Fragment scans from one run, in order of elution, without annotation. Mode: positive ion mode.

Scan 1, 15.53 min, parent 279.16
(90.9482,0.047)
(113.0600,0.045)
(118.9428,0.151)
(136.9532,0.160)
(149.0233,1.000)
(150.0265,0.100)
(158.9738,0.118)
(160.9894,0.451)
(176.9847,0.193)
(177.0047,0.046)
(179.0000,0.966)
(180.0024,0.061)
(197.0107,0.029)
(219.0479,0.045)

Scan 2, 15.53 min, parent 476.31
(105.0339,0.202)
(113.0600,1.000)
(114.0633,0.062)
(133.0859,0.442)
(151.1115,0.051)
(167.0700,0.073)
(173.0596,0.072)
(175.0753,0.103)
(177.1122,0.088)
(179.1065,0.085)
(195.1016,0.060)
(197.1169,0.188)
(239.1273,0.088)
(241.1430,0.104)

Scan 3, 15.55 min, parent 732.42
(105.0339,0.190)
(113.0601,1.000)
(114.0633,0.062)
(133.0860,0.405)
(167.0705,0.064)
(169.1009,0.066)
(173.0598,0.118)
(175.0756,0.043)
(177.1123,0.078)
(211.1481,0.132)
(239.1280,0.060)
(255.1379,0.083)
(327.1596,0.056)
(367.2118,0.052)

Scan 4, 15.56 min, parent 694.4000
(149.0962,0.036)
(151.1117,0.226)
(157.0861,0.026)
(169.1224,0.061)
(173.0598,0.044)
(177.0908,0.052)
(177.1120,0.035)
(179.1066,0.356)
(195.1013,0.090)
(197.1172,0.826)
(239.1276,0.308)
(240.1319,0.039)
(241.1432,1.000)
(285.1696,0.026)

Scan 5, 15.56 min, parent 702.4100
(149.0962,0.208)
(165.1275,0.253)
(167.0704,0.237)
(173.0598,0.311)
(177.1125,0.246)
(227.2005,0.210)
(239.1279,0.196)
(241.1422,0.248)
(269.1536,1.000)
(270.1570,0.198)
(287.1639,0.262)
(297.1489,0.225)
(315.1591,0.715)
(359.1853,0.719)

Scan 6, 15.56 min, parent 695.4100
(151.1117,0.241)
(169.1223,0.076)
(173.0593,0.038)
(177.0905,0.033)
(177.1124,0.031)
(179.1066,0.398)
(180.1102,0.036)
(195.1014,0.068)
(197.1172,0.805)
(198.1207,0.068)
(239.1275,0.242)
(240.1320,0.031)
(241.1433,1.000)
(242.1469,0.097)

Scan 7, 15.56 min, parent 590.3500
(123.1169,0.099)
(133.0860,0.324)
(149.0957,0.077)
(151.1117,0.301)
(169.1223,0.091)
(173.0599,0.082)
(177.0891,0.099)
(179.1066,0.430)
(195.1014,0.132)
(197.1172,0.599)
(239.1276,0.506)
(240.1311,0.086)
(241.1432,1.000)
(242.1467,0.111)

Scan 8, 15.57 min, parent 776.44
(167.0704,0.473)
(169.1009,0.523)
(173.0597,0.923)
(177.1121,0.705)
(179.1065,0.353)
(211.1481,1.000)
(237.1281,0.381)
(239.1272,0.722)
(241.1424,0.410)
(255.1379,0.757)
(283.1706,0.406)
(327.1583,0.587)
(367.2117,0.914)
(774.5565,0.423)

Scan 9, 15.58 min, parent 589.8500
(123.1170,0.119)
(133.0860,0.541)
(149.0961,0.091)
(151.1117,0.292)
(167.0704,0.081)
(169.1220,0.086)
(173.0596,0.129)
(177.0884,0.086)
(177.1145,0.103)
(179.1066,0.442)
(195.1015,0.135)
(197.1171,0.579)
(239.1275,0.585)
(241.1432,1.000)

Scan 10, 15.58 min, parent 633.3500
(133.0860,0.236)
(149.0960,0.038)
(151.1117,0.256)
(167.0701,0.047)
(169.1223,0.078)
(173.0598,0.052)
(177.0892,0.040)
(177.1137,0.060)
(179.1066,0.359)
(195.1017,0.044)
(197.1171,0.514)
(239.1275,0.229)
(240.1316,0.040)
(241.1432,1.000)

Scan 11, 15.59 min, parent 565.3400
(133.0860,0.463)
(151.1118,0.245)
(167.0702,0.084)
(173.0594,0.088)
(177.1133,0.100)
(179.1066,0.459)
(195.1018,0.191)
(196.1050,0.131)
(197.1173,1.000)
(198.1207,0.159)
(239.1275,0.413)
(240.1307,0.315)
(241.1435,0.990)
(242.1469,0.167)

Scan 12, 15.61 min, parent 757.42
(167.0704,0.311)
(173.0598,0.693)
(175.0755,0.336)
(177.1122,0.429)
(239.1275,0.401)
(241.1430,0.346)
(255.1382,0.355)
(275.1275,0.351)
(295.1693,0.397)
(323.1634,0.414)
(369.1674,0.291)
(395.1831,0.286)
(413.1954,1.000)
(414.1988,0.331)

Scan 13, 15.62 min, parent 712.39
(167.0706,0.567)
(173.0599,0.888)
(175.0753,0.428)
(177.1122,0.618)
(197.1172,0.413)
(239.1274,0.642)
(241.1430,0.523)
(255.1383,0.411)
(293.1384,0.498)
(295.1689,0.708)
(305.1520,0.474)
(323.1630,0.719)
(395.1833,0.526)
(413.1953,1.000)

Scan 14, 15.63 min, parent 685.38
(105.0339,0.264)
(113.0600,1.000)
(114.0632,0.069)
(133.0860,0.375)
(149.0960,0.059)
(153.0909,0.042)
(167.0701,0.064)
(173.0597,0.103)
(177.1122,0.064)
(179.1064,0.041)
(187.1117,0.075)
(239.1277,0.041)
(269.1536,0.111)
(359.1853,0.042)

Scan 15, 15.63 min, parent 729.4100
(105.0339,0.219)
(113.0601,1.000)
(114.0633,0.067)
(133.0860,0.392)
(149.0961,0.047)
(153.0909,0.042)
(167.0704,0.066)
(173.0598,0.103)
(175.0755,0.038)
(177.1122,0.070)
(179.1066,0.035)
(197.1173,0.035)
(239.1277,0.038)
(269.1537,0.070)

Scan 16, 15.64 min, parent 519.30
(113.0601,1.000)
(114.0634,0.069)
(133.0860,0.243)
(149.0962,0.063)
(151.1118,0.081)
(175.0755,0.078)
(177.0909,0.123)
(179.1067,0.130)
(195.1016,0.298)
(197.1172,0.342)
(239.1276,0.580)
(240.1311,0.082)
(241.1434,0.250)
(299.0616,0.200)

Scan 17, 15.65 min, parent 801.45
(173.0598,0.293)
(175.0756,0.117)
(177.1123,0.138)
(239.1275,0.139)
(241.1425,0.113)
(255.1381,0.130)
(295.1693,0.177)
(305.1525,0.097)
(323.1636,0.213)
(341.1754,0.112)
(369.1686,0.302)
(395.1837,0.100)
(413.1957,1.000)
(414.1987,0.305)

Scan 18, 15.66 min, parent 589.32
(123.1171,0.119)
(133.0860,0.345)
(151.1117,0.328)
(167.0704,0.057)
(169.1223,0.085)
(173.0600,0.068)
(175.0753,0.042)
(177.1140,0.076)
(179.1066,0.477)
(195.1017,0.071)
(197.1172,0.683)
(219.1378,0.050)
(239.1274,0.227)
(241.1432,1.000)

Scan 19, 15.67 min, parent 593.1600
(123.1170,0.150)
(133.0860,0.402)
(151.1117,0.347)
(167.0699,0.101)
(173.0598,0.177)
(177.1126,0.102)
(179.1066,0.501)
(197.1172,0.698)
(198.1203,0.099)
(225.1111,0.086)
(241.1432,1.000)
(242.1466,0.209)
(285.0096,0.093)
(321.1490,0.091)

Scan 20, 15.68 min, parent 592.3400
(123.1171,0.121)
(133.0860,0.326)
(151.1117,0.353)
(167.0704,0.094)
(169.1222,0.095)
(173.0597,0.134)
(177.1133,0.085)
(179.1066,0.503)
(197.1172,0.700)
(198.1207,0.093)
(225.1114,0.067)
(241.1432,1.000)
(242.1466,0.171)
(321.1483,0.071)

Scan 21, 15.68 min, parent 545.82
(113.0600,1.000)
(114.0633,0.056)
(123.1170,0.043)
(133.0860,0.178)
(151.1117,0.118)
(167.0703,0.032)
(169.1222,0.034)
(173.0597,0.038)
(177.0892,0.039)
(179.1065,0.176)
(195.1009,0.053)
(197.1171,0.241)
(239.1275,0.193)
(241.1432,0.317)

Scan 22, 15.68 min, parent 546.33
(113.0600,1.000)
(114.0633,0.066)
(123.1169,0.041)
(133.0860,0.157)
(151.1117,0.132)
(169.1223,0.043)
(173.0596,0.042)
(177.0891,0.035)
(179.1066,0.184)
(195.1011,0.057)
(197.1172,0.254)
(239.1275,0.175)
(241.1433,0.364)
(242.1466,0.041)

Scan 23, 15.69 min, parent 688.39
(167.0706,0.635)
(169.1011,0.498)
(173.0599,1.000)
(175.0754,0.392)
(177.1122,0.652)
(179.1066,0.343)
(197.1172,0.359)
(211.1483,0.975)
(239.1274,0.642)
(241.1424,0.391)
(255.1382,0.783)
(327.1587,0.594)
(367.2122,0.498)
(686.5046,0.372)

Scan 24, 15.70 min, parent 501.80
(105.0338,0.070)
(113.0600,1.000)
(114.0632,0.068)
(121.1013,0.039)
(133.0860,0.155)
(149.0960,0.057)
(151.1116,0.039)
(177.0901,0.073)
(179.1067,0.052)
(195.1015,0.098)
(197.1171,0.067)
(239.1275,0.236)
(240.1308,0.035)
(241.1432,0.057)

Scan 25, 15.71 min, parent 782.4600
(173.0598,0.409)
(175.0757,0.165)
(177.0911,0.160)
(177.1124,0.224)
(179.1067,0.394)
(195.1018,0.186)
(197.1172,0.623)
(239.1276,0.797)
(241.1433,1.000)
(295.1687,0.162)
(323.1628,0.160)
(369.1675,0.192)
(413.1956,0.838)
(414.1985,0.171)

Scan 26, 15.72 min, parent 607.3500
(133.0860,0.091)
(151.1117,0.226)
(169.1223,0.088)
(177.0910,0.031)
(177.1123,0.027)
(179.1066,0.390)
(180.1100,0.040)
(195.1017,0.069)
(197.1172,1.000)
(198.1206,0.091)
(239.1276,0.186)
(240.1314,0.030)
(241.1432,0.936)
(242.1466,0.112)

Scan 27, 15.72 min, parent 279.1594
(57.0707,0.170)
(90.9482,0.081)
(113.0601,0.050)
(118.9429,0.375)
(130.9792,0.041)
(136.9532,0.356)
(149.0233,1.000)
(150.0266,0.098)
(158.9739,0.090)
(160.9895,0.371)
(176.9845,0.155)
(177.0046,0.039)
(179.0001,0.849)
(180.0025,0.057)

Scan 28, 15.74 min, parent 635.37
(133.0859,0.332)
(151.1116,0.265)
(167.0708,0.064)
(169.1226,0.086)
(173.0597,0.146)
(175.0751,0.055)
(177.1130,0.082)
(179.1065,0.383)
(195.1017,0.058)
(197.1170,0.523)
(198.1203,0.065)
(239.1274,0.269)
(241.1432,1.000)
(242.1466,0.161)

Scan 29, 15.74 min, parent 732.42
(105.0339,0.189)
(113.0600,1.000)
(114.0633,0.063)
(133.0860,0.389)
(167.0704,0.065)
(169.1010,0.053)
(173.0597,0.119)
(175.0755,0.050)
(177.1122,0.068)
(211.1480,0.095)
(239.1276,0.061)
(255.1381,0.059)
(327.1589,0.043)
(367.2115,0.057)

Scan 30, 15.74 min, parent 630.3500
(133.0860,1.000)
(167.0704,0.203)
(169.1008,0.169)
(173.0597,0.376)
(177.1124,0.287)
(179.1065,0.157)
(197.0957,0.282)
(197.1166,0.232)
(215.1067,0.174)
(225.0901,0.159)
(239.1270,0.186)
(241.1430,0.218)
(285.1119,0.133)
(287.1273,0.276)

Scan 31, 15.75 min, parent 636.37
(133.0859,0.675)
(151.1116,0.302)
(167.0703,0.164)
(169.1221,0.093)
(173.0597,0.297)
(175.0755,0.112)
(177.1129,0.138)
(179.1065,0.421)
(197.1169,0.562)
(225.1111,0.120)
(239.1273,0.192)
(241.1431,1.000)
(242.1469,0.186)
(321.1484,0.127)

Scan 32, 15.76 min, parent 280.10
(90.9482,0.044)
(113.0600,0.048)
(118.9428,0.187)
(136.9532,0.166)
(149.0233,0.630)
(150.0266,0.063)
(158.9739,0.071)
(160.9895,0.429)
(176.9847,0.115)
(177.0048,0.036)
(179.0001,1.000)
(180.0025,0.075)
(197.0107,0.032)
(219.0478,0.035)

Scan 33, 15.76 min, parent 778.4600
(167.0706,0.432)
(169.1013,0.282)
(173.0598,0.738)
(177.1122,0.785)
(179.1066,0.375)
(197.1172,0.473)
(211.1482,0.459)
(239.1268,0.723)
(241.1430,0.730)
(255.1383,0.313)
(277.1800,0.366)
(367.2116,1.000)
(368.2145,0.279)
(435.2383,0.590)

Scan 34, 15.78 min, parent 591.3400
(123.1170,0.122)
(133.0860,0.604)
(151.1117,0.333)
(167.0702,0.164)
(169.1222,0.096)
(173.0597,0.246)
(175.0754,0.096)
(177.1133,0.141)
(179.1065,0.517)
(197.1170,0.650)
(239.1271,0.273)
(241.1431,1.000)
(242.1468,0.145)
(285.0095,0.108)

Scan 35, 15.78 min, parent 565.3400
(123.1169,0.060)
(133.0859,0.163)
(151.1116,0.223)
(167.0701,0.039)
(169.1221,0.071)
(173.0599,0.058)
(177.1120,0.029)
(179.1065,0.425)
(180.1100,0.048)
(197.1170,1.000)
(198.1205,0.147)
(239.1270,0.036)
(241.1431,0.868)
(242.1465,0.131)

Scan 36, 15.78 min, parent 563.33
(123.1170,0.046)
(133.0860,0.098)
(151.1116,0.161)
(169.1221,0.067)
(173.0600,0.029)
(175.0753,0.034)
(179.1065,0.328)
(180.1097,0.031)
(195.1016,0.061)
(197.1171,1.000)
(198.1204,0.083)
(239.1273,0.127)
(241.1432,0.770)
(242.1467,0.093)

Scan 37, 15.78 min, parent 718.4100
(167.0706,0.129)
(169.1014,0.100)
(173.0598,0.273)
(175.0756,0.097)
(177.1123,0.187)
(179.1066,0.126)
(197.0965,0.151)
(197.1173,0.139)
(215.1069,0.125)
(227.2006,1.000)
(228.2039,0.195)
(239.1276,0.180)
(241.1430,0.199)
(287.1276,0.142)

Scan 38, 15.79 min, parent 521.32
(113.0601,1.000)
(114.0633,0.078)
(133.0860,0.214)
(151.1117,0.133)
(169.1223,0.054)
(173.0598,0.046)
(179.1066,0.241)
(197.1172,0.607)
(198.1205,0.088)
(239.1273,0.073)
(240.1313,0.056)
(241.1433,0.520)
(242.1467,0.090)
(299.0616,0.096)

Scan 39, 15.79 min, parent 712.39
(167.0705,0.508)
(173.0598,0.937)
(175.0757,0.517)
(177.1122,0.527)
(179.1066,0.336)
(197.1171,0.413)
(239.1274,0.593)
(241.1429,0.519)
(255.1383,0.397)
(295.1687,0.371)
(323.1623,0.414)
(341.1751,0.341)
(369.1672,0.300)
(413.1953,1.000)

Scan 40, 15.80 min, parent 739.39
(167.0705,0.108)
(173.0598,0.281)
(175.0755,0.113)
(177.0909,0.105)
(177.1122,0.143)
(179.1066,0.401)
(195.1016,0.150)
(197.1172,0.711)
(239.1276,0.542)
(241.1433,1.000)
(242.1466,0.113)
(369.1678,0.100)
(413.1953,0.370)
(414.1990,0.099)

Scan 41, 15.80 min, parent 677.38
(149.0597,0.103)
(149.0961,0.110)
(151.1116,0.263)
(167.0704,0.198)
(173.0597,0.275)
(175.0758,0.130)
(177.0909,0.135)
(177.1122,0.225)
(179.1065,0.390)
(195.1013,0.120)
(197.1169,0.487)
(225.1118,0.112)
(239.1273,0.669)
(241.1431,1.000)

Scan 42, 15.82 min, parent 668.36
(105.0339,0.203)
(113.0600,1.000)
(114.0633,0.068)
(133.0860,0.303)
(153.0909,0.038)
(167.0701,0.065)
(173.0597,0.093)
(175.0755,0.072)
(177.1122,0.053)
(179.1065,0.046)
(197.1172,0.050)
(239.1277,0.054)
(241.1426,0.045)
(359.0282,0.050)

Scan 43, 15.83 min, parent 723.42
(105.0339,0.179)
(113.0601,1.000)
(114.0632,0.068)
(133.0860,0.291)
(151.1117,0.048)
(167.0705,0.052)
(173.0597,0.135)
(175.0755,0.039)
(177.1122,0.052)
(179.1066,0.063)
(197.1172,0.064)
(225.1110,0.035)
(239.1276,0.056)
(241.1432,0.105)

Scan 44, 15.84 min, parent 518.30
(113.0601,1.000)
(133.0861,0.178)
(151.1118,0.130)
(167.0555,0.074)
(173.0597,0.072)
(175.0755,0.079)
(179.1067,0.241)
(195.1017,0.166)
(197.1172,0.700)
(239.1277,0.315)
(241.1433,0.568)
(299.0615,0.284)
(300.0621,0.064)
(344.9762,0.075)

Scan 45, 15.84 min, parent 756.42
(167.0707,0.075)
(173.0599,0.234)
(175.0757,0.084)
(177.1123,0.113)
(239.1278,0.110)
(241.1429,0.091)
(255.1384,0.089)
(295.1689,0.134)
(323.1635,0.148)
(341.1751,0.096)
(369.1692,0.341)
(370.1728,0.094)
(413.1959,1.000)
(414.1990,0.273)

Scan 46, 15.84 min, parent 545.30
(113.0601,1.000)
(114.0634,0.044)
(123.1171,0.049)
(133.0860,0.197)
(151.1118,0.158)
(169.1224,0.048)
(173.0596,0.040)
(175.0757,0.038)
(177.1137,0.046)
(179.1066,0.252)
(195.1016,0.041)
(197.1172,0.391)
(239.1277,0.113)
(241.1433,0.459)

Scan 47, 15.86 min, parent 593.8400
(251.0898,0.253)
(253.1058,0.403)
(283.1770,0.282)
(285.0095,0.876)
(285.1112,0.351)
(287.1268,0.242)
(299.0616,0.360)
(327.1998,0.279)
(355.0698,1.000)
(356.0702,0.343)
(357.0677,0.235)
(367.2127,0.315)
(379.1749,0.615)
(521.2759,0.247)

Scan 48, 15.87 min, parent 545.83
(113.0601,1.000)
(114.0634,0.051)
(123.1172,0.049)
(133.0860,0.203)
(151.1118,0.129)
(167.0704,0.037)
(169.1220,0.038)
(173.0600,0.051)
(177.1140,0.037)
(179.1067,0.199)
(195.1009,0.034)
(197.1172,0.307)
(239.1274,0.102)
(241.1433,0.365)

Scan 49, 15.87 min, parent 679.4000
(149.0599,0.102)
(151.1117,0.286)
(153.0910,0.109)
(167.0704,0.191)
(173.0598,0.448)
(175.0754,0.148)
(177.0909,0.101)
(177.1122,0.201)
(179.1066,0.379)
(197.1170,0.486)
(225.1108,0.129)
(239.1273,0.445)
(241.1432,1.000)
(242.1469,0.152)

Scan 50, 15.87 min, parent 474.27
(105.0339,0.161)
(113.0600,1.000)
(114.0633,0.068)
(133.0860,0.276)
(167.0701,0.064)
(173.0597,0.085)
(175.0753,0.095)
(177.0909,0.082)
(179.1066,0.071)
(195.1016,0.223)
(197.1170,0.182)
(239.1275,0.342)
(240.1310,0.056)
(241.1435,0.103)

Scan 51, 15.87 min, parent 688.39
(105.0339,0.197)
(113.0601,1.000)
(114.0634,0.067)
(133.0860,0.361)
(167.0703,0.061)
(169.1011,0.042)
(173.0597,0.114)
(175.0756,0.053)
(177.1126,0.065)
(179.1066,0.040)
(197.1172,0.042)
(211.1481,0.068)
(239.1274,0.051)
(255.1383,0.051)

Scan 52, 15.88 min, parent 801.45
(167.0707,0.240)
(173.0599,0.690)
(175.0757,0.267)
(177.1123,0.335)
(211.1483,0.233)
(239.1278,0.411)
(241.1430,0.324)
(255.1382,0.340)
(295.1688,0.258)
(323.1636,0.310)
(341.1753,0.240)
(369.1679,0.275)
(413.1957,1.000)
(414.1992,0.301)

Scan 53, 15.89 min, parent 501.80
(105.0340,0.093)
(113.0601,1.000)
(114.0634,0.050)
(123.1171,0.044)
(133.0860,0.158)
(151.1118,0.124)
(169.1224,0.038)
(173.0596,0.032)
(175.0756,0.029)
(179.1066,0.171)
(195.1016,0.029)
(197.1172,0.253)
(239.1276,0.077)
(241.1433,0.227)

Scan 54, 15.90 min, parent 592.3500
(133.0861,1.000)
(151.1118,0.264)
(153.0911,0.125)
(167.0704,0.314)
(173.0599,0.418)
(175.0756,0.249)
(177.1122,0.257)
(179.1066,0.375)
(197.1171,0.487)
(225.1111,0.163)
(239.1273,0.203)
(241.1433,0.627)
(285.0096,0.141)
(379.1757,0.116)

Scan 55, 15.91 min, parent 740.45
(167.0703,0.145)
(173.0598,0.321)
(175.0756,0.156)
(177.0909,0.109)
(177.1123,0.204)
(179.1067,0.432)
(195.1017,0.125)
(197.1172,0.694)
(225.1105,0.090)
(239.1276,0.509)
(240.1315,0.100)
(241.1433,1.000)
(242.1465,0.151)
(413.1950,0.225)

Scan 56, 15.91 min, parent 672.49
(153.0911,0.060)
(167.0704,0.099)
(173.0598,0.251)
(175.0756,0.089)
(177.1124,0.116)
(179.1067,0.068)
(197.0963,0.063)
(197.1173,0.069)
(227.2005,1.000)
(228.2039,0.162)
(239.1276,0.121)
(241.1427,0.093)
(285.1115,0.060)
(287.1273,0.064)

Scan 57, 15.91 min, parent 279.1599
(57.0707,0.170)
(90.9483,0.061)
(113.0601,0.042)
(118.9429,0.287)
(130.9792,0.033)
(136.9532,0.279)
(148.9910,0.031)
(149.0233,1.000)
(150.0266,0.093)
(158.9739,0.090)
(160.9895,0.336)
(176.9847,0.136)
(179.0001,0.654)
(180.0025,0.041)

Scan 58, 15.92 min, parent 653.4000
(151.1118,0.266)
(167.0703,0.114)
(169.1224,0.091)
(173.0598,0.211)
(175.0754,0.104)
(177.1122,0.140)
(179.1066,0.399)
(197.1172,0.827)
(198.1202,0.100)
(227.2003,0.288)
(239.1273,0.200)
(240.1315,0.086)
(241.1432,1.000)
(242.1466,0.165)

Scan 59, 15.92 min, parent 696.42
(105.0339,0.129)
(113.0600,1.000)
(114.0633,0.066)
(133.0860,0.228)
(151.1117,0.084)
(167.0704,0.038)
(173.0597,0.066)
(175.0756,0.045)
(177.1123,0.043)
(179.1066,0.132)
(195.1017,0.041)
(197.1171,0.220)
(239.1274,0.109)
(241.1432,0.239)

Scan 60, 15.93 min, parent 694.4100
(149.0962,0.124)
(151.1118,0.249)
(167.0706,0.165)
(173.0598,0.317)
(175.0756,0.201)
(177.0909,0.150)
(177.1122,0.165)
(179.1067,0.415)
(195.1017,0.232)
(197.1172,0.796)
(239.1277,0.821)
(240.1313,0.130)
(241.1433,1.000)
(413.1945,0.147)

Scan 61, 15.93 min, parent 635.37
(133.0860,0.582)
(151.1117,0.294)
(167.0706,0.172)
(173.0598,0.331)
(175.0756,0.168)
(177.0909,0.105)
(177.1124,0.143)
(179.1066,0.393)
(195.1017,0.097)
(197.1171,0.546)
(225.1108,0.100)
(239.1274,0.393)
(241.1432,1.000)
(242.1468,0.145)

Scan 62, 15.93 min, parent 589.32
(123.1171,0.127)
(133.0860,1.000)
(151.1117,0.277)
(167.0705,0.198)
(173.0597,0.268)
(175.0756,0.154)
(177.0906,0.110)
(177.1121,0.219)
(179.1066,0.411)
(195.1012,0.133)
(197.1170,0.591)
(239.1274,0.486)
(241.1432,0.791)
(285.1114,0.124)

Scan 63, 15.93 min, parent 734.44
(167.0707,0.527)
(173.0600,1.000)
(175.0757,0.361)
(177.1124,0.831)
(179.1067,0.425)
(197.1175,0.536)
(211.1483,0.510)
(239.1281,0.741)
(241.1433,0.773)
(255.1386,0.404)
(277.1807,0.351)
(327.1595,0.400)
(367.2120,0.899)
(435.2390,0.518)

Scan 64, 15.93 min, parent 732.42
(167.0707,0.487)
(169.1011,0.341)
(173.0600,1.000)
(175.0756,0.349)
(177.1123,0.754)
(197.1174,0.356)
(211.1483,0.672)
(239.1276,0.659)
(241.1426,0.442)
(255.1385,0.539)
(327.1590,0.535)
(367.2121,0.765)
(435.2386,0.420)
(730.5311,0.463)

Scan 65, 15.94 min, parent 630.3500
(133.0860,1.000)
(167.0706,0.225)
(169.1011,0.150)
(173.0598,0.462)
(175.0758,0.187)
(177.1120,0.245)
(179.1067,0.178)
(197.0958,0.233)
(197.1168,0.241)
(227.2004,0.166)
(239.1271,0.227)
(241.1432,0.193)
(285.1115,0.151)
(287.1272,0.169)

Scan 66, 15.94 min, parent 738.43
(153.0911,0.119)
(167.0706,0.178)
(173.0599,0.463)
(175.0756,0.197)
(177.0910,0.171)
(177.1123,0.255)
(179.1067,0.390)
(195.1018,0.230)
(197.1172,0.692)
(239.1276,0.880)
(240.1316,0.127)
(241.1433,1.000)
(323.1623,0.117)
(413.1951,0.377)

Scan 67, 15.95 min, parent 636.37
(133.0861,1.000)
(149.0597,0.122)
(151.1118,0.283)
(153.0908,0.154)
(167.0704,0.312)
(173.0597,0.515)
(175.0755,0.323)
(177.1126,0.288)
(179.1067,0.369)
(197.1170,0.469)
(225.1109,0.173)
(239.1273,0.288)
(241.1432,0.729)
(242.1471,0.139)

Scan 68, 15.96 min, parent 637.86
(133.0860,1.000)
(149.0599,0.103)
(151.1117,0.209)
(153.0909,0.146)
(167.0704,0.324)
(173.0598,0.467)
(175.0755,0.275)
(177.1120,0.265)
(179.1067,0.287)
(197.1168,0.307)
(225.1108,0.164)
(239.1270,0.279)
(241.1430,0.392)
(379.1747,0.135)

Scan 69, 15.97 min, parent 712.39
(167.0705,0.260)
(173.0598,0.490)
(175.0756,0.241)
(177.1122,0.311)
(179.1066,0.181)
(197.1173,0.201)
(239.1276,0.343)
(241.1429,0.245)
(255.1382,0.219)
(323.1622,0.223)
(341.1752,0.217)
(369.1684,0.329)
(413.1956,1.000)
(414.1988,0.300)

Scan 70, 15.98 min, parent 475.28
(105.0338,0.105)
(113.0600,1.000)
(114.0633,0.070)
(133.0860,0.209)
(149.0960,0.058)
(151.1115,0.059)
(175.0753,0.060)
(177.0909,0.104)
(179.1065,0.098)
(195.1015,0.270)
(197.1171,0.281)
(239.1275,0.408)
(240.1310,0.066)
(241.1433,0.173)

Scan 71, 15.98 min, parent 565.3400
(123.1169,0.074)
(133.0859,0.468)
(151.1116,0.216)
(167.0702,0.115)
(169.1222,0.084)
(173.0596,0.141)
(177.1126,0.109)
(179.1064,0.393)
(197.1170,1.000)
(198.1205,0.140)
(239.1267,0.108)
(241.1430,0.773)
(242.1465,0.134)
(285.1123,0.072)

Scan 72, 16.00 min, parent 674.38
(103.0758,0.038)
(105.0339,0.154)
(113.0600,1.000)
(114.0633,0.064)
(133.0859,0.325)
(167.0703,0.045)
(173.0597,0.106)
(177.1126,0.057)
(179.1066,0.047)
(197.1173,0.044)
(227.2004,0.236)
(228.2033,0.046)
(239.1277,0.050)
(241.1429,0.050)

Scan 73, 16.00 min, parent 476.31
(105.0339,0.150)
(113.0600,1.000)
(114.0633,0.073)
(133.0860,0.255)
(149.0960,0.054)
(151.1116,0.086)
(175.0749,0.057)
(177.0911,0.087)
(179.1066,0.129)
(195.1015,0.162)
(197.1171,0.419)
(198.1204,0.053)
(239.1274,0.270)
(241.1435,0.225)

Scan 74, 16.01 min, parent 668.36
(151.1118,0.354)
(153.0910,0.316)
(167.0703,0.690)
(169.1013,0.301)
(173.0598,1.000)
(175.0756,0.660)
(177.1123,0.649)
(179.1067,0.468)
(197.1173,0.537)
(239.1277,0.759)
(241.1429,0.550)
(255.1386,0.306)
(359.0285,0.524)
(413.1954,0.716)

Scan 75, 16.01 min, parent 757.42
(167.0706,0.284)
(173.0599,0.779)
(175.0757,0.310)
(177.1123,0.345)
(211.1483,0.253)
(239.1270,0.521)
(241.1431,0.288)
(255.1383,0.327)
(295.1691,0.245)
(323.1639,0.341)
(341.1755,0.274)
(369.1676,0.281)
(413.1957,1.000)
(414.1991,0.321)

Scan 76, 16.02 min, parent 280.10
(90.9482,0.044)
(113.0600,0.046)
(118.9428,0.159)
(136.9532,0.167)
(149.0233,0.918)
(150.0266,0.093)
(158.9738,0.087)
(160.9894,0.460)
(161.9917,0.031)
(176.9846,0.149)
(177.0046,0.036)
(179.0000,1.000)
(180.0024,0.072)
(219.0477,0.041)

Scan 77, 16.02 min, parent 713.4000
(167.0706,0.237)
(173.0599,0.506)
(175.0757,0.227)
(177.1123,0.250)
(211.1483,0.194)
(239.1277,0.319)
(241.1429,0.211)
(255.1383,0.212)
(295.1685,0.166)
(323.1631,0.188)
(341.1753,0.180)
(369.1688,0.343)
(413.1958,1.000)
(414.1991,0.313)

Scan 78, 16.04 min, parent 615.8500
(133.0860,1.000)
(151.1117,0.141)
(153.0909,0.129)
(167.0703,0.325)
(173.0597,0.301)
(175.0755,0.312)
(177.1122,0.274)
(179.1062,0.196)
(197.1171,0.231)
(225.1119,0.111)
(227.2003,0.206)
(239.1273,0.238)
(241.1430,0.168)
(379.1744,0.134)

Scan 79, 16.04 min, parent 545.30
(113.0600,1.000)
(114.0633,0.054)
(133.0860,0.288)
(151.1117,0.081)
(167.0704,0.069)
(173.0596,0.072)
(175.0754,0.065)
(177.1138,0.049)
(179.1065,0.119)
(195.1009,0.036)
(197.1170,0.177)
(239.1273,0.120)
(241.1431,0.192)
(285.1113,0.037)

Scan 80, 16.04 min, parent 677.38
(149.0598,0.195)
(149.0961,0.190)
(151.1118,0.355)
(167.0703,0.302)
(173.0597,0.642)
(175.0758,0.229)
(177.0909,0.205)
(177.1123,0.394)
(179.1067,0.483)
(195.1016,0.231)
(197.1172,0.534)
(239.1273,0.878)
(241.1431,1.000)
(285.1112,0.213)

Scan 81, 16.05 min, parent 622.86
(133.0860,1.000)
(151.1117,0.135)
(167.0703,0.242)
(169.1011,0.117)
(173.0597,0.328)
(175.0754,0.279)
(177.1120,0.271)
(179.1065,0.158)
(191.1065,0.202)
(197.1167,0.186)
(239.1270,0.252)
(241.1423,0.137)
(285.1117,0.148)
(413.1951,0.144)

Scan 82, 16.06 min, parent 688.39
(105.0339,0.229)
(113.0600,1.000)
(114.0632,0.064)
(133.0860,0.342)
(167.0703,0.054)
(169.1008,0.042)
(173.0597,0.109)
(175.0755,0.045)
(177.1121,0.066)
(179.1065,0.042)
(211.1480,0.116)
(239.1276,0.048)
(255.1379,0.064)
(327.1590,0.083)

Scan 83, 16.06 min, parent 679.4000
(105.0339,0.328)
(113.0600,1.000)
(114.0632,0.070)
(133.0860,0.277)
(149.0597,0.047)
(151.1116,0.045)
(167.0704,0.047)
(173.0597,0.135)
(177.1122,0.046)
(179.1066,0.054)
(197.1172,0.058)
(239.1272,0.053)
(241.1431,0.089)
(247.1116,0.070)

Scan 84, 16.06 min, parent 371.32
(89.0603,0.067)
(91.0579,0.429)
(129.0546,0.044)
(167.0555,0.040)
(266.9983,0.033)
(268.9774,0.122)
(269.9781,0.031)
(285.0093,1.000)
(286.0096,0.278)
(287.0069,0.170)
(299.0613,0.099)
(355.0696,0.128)
(356.0704,0.044)
(357.0674,0.034)

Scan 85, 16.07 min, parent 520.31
(113.0601,1.000)
(114.0633,0.067)
(133.0860,0.254)
(151.1117,0.140)
(167.0702,0.062)
(169.1223,0.064)
(175.0754,0.083)
(179.1066,0.238)
(197.1171,0.706)
(198.1205,0.086)
(239.1275,0.141)
(241.1432,0.466)
(242.1467,0.067)
(299.0614,0.146)

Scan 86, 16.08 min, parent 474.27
(105.0339,0.159)
(113.0600,1.000)
(133.0860,0.240)
(151.1117,0.111)
(167.0702,0.043)
(169.1221,0.043)
(173.0596,0.064)
(175.0754,0.091)
(177.1122,0.048)
(179.1065,0.196)
(195.1014,0.123)
(197.1171,0.590)
(239.1275,0.178)
(241.1432,0.366)

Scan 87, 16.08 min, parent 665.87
(149.0597,0.450)
(151.0754,0.454)
(167.0703,0.665)
(173.0598,1.000)
(175.0757,0.440)
(177.1123,0.800)
(179.1065,0.506)
(195.0804,0.479)
(197.1172,0.467)
(239.1274,0.642)
(241.0861,0.453)
(241.1427,0.519)
(285.1120,0.699)
(359.0280,0.634)

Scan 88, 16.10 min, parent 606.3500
(133.0860,1.000)
(149.0960,0.125)
(151.1117,0.301)
(153.0910,0.130)
(167.0704,0.288)
(173.0597,0.408)
(175.0755,0.426)
(177.0909,0.171)
(177.1121,0.259)
(179.1065,0.416)
(195.1014,0.288)
(197.1172,0.911)
(239.1274,0.671)
(241.1431,0.889)

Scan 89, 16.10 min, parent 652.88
(151.1117,0.315)
(167.0702,0.183)
(173.0597,0.385)
(175.0756,0.183)
(177.1122,0.261)
(179.1066,0.538)
(195.1016,0.176)
(197.1171,0.984)
(211.1479,0.132)
(227.2002,0.150)
(239.1273,0.556)
(241.1431,1.000)
(242.1469,0.191)
(285.1122,0.213)

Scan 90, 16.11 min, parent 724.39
(151.1117,0.162)
(153.0910,0.181)
(167.0705,0.315)
(169.1013,0.132)
(173.0598,0.909)
(175.0755,0.199)
(177.1123,0.371)
(179.1066,0.258)
(197.1174,0.242)
(225.1110,0.240)
(239.1280,0.270)
(241.1430,0.356)
(247.1117,1.000)
(248.1151,0.201)

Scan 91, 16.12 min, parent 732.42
(105.0339,0.223)
(113.0600,1.000)
(114.0632,0.064)
(133.0860,0.385)
(167.0704,0.058)
(169.1008,0.058)
(173.0597,0.137)
(177.1122,0.073)
(211.1480,0.222)
(237.1277,0.054)
(239.1278,0.074)
(255.1378,0.118)
(327.1590,0.182)
(367.2117,0.058)

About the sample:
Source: Theonella swinhoei
Instrument: Q Exactive
Preparation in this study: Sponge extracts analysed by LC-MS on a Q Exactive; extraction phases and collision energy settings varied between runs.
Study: Theonella swinhoei (white chemotype)
Repository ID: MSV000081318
